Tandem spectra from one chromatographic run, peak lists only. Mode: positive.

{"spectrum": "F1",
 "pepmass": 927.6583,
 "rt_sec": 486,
 "peaks": [[317.177,37.8],[318.179,7.5],[319.184,4.1],[335.188,100.0],[336.190,17.8],[353.199,79.2],[354.199,14.0],[371.208,8.6],[595.398,26.4],[596.400,13.5],[613.414,17.9],[614.419,11.6],[631.424,28.2],[632.426,11.1]]}

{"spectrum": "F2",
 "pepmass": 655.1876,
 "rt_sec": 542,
 "peaks": [[493.097,5.9],[495.148,14.6],[496.150,8.4],[497.154,8.0],[508.126,6.4],[522.135,6.1],[523.142,8.7],[524.140,6.5],[538.163,7.4],[595.167,100.0],[596.172,41.7],[597.165,64.5],[598.165,22.9],[599.162,13.5],[626.148,13.7],[628.144,11.5],[629.163,6.9],[655.185,30.4]]}

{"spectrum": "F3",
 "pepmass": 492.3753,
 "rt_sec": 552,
 "peaks": [[389.316,5.3],[474.364,7.1],[490.364,5.0],[492.377,100.0]]}

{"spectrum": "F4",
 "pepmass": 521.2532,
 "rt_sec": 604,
 "peaks": [[449.273,4.2],[462.235,5.9],[463.237,4.2],[493.256,3.5],[494.257,4.6],[521.253,100.0]]}

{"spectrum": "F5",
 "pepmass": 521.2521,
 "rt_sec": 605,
 "peaks": [[449.269,4.9],[462.243,9.1],[493.257,8.1],[521.254,100.0]]}

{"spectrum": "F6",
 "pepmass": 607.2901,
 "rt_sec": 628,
 "peaks": [[317.215,2.6],[327.226,3.7],[333.199,5.4],[447.218,4.7],[460.225,3.5],[461.236,6.8],[462.236,3.2],[505.222,2.8],[506.230,3.2],[533.253,30.0],[534.254,8.5],[535.265,23.8],[536.267,5.0],[550.263,4.5],[551.255,3.4],[561.246,2.8],[605.449,2.5],[607.289,100.0]]}

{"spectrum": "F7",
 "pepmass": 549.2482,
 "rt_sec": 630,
 "peaks": [[489.225,11.0],[503.242,8.9],[521.241,5.4],[549.247,100.0]]}

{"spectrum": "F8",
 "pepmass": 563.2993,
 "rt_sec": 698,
 "peaks": [[419.202,3.0],[433.196,3.9],[435.257,11.6],[447.218,8.0],[448.227,4.3],[461.240,4.5],[517.260,3.9],[534.251,3.8],[535.296,16.5],[536.272,7.1],[537.269,3.8],[563.300,100.0]]}

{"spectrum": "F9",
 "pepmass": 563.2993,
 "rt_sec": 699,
 "peaks": [[435.253,7.5],[447.219,9.0],[461.227,5.3],[534.259,4.7],[535.275,22.7],[560.517,9.0],[563.300,100.0]]}

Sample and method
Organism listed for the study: Homo sapiens
Mass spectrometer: maXis
Project: Mattress Dust
Keywords: asthma
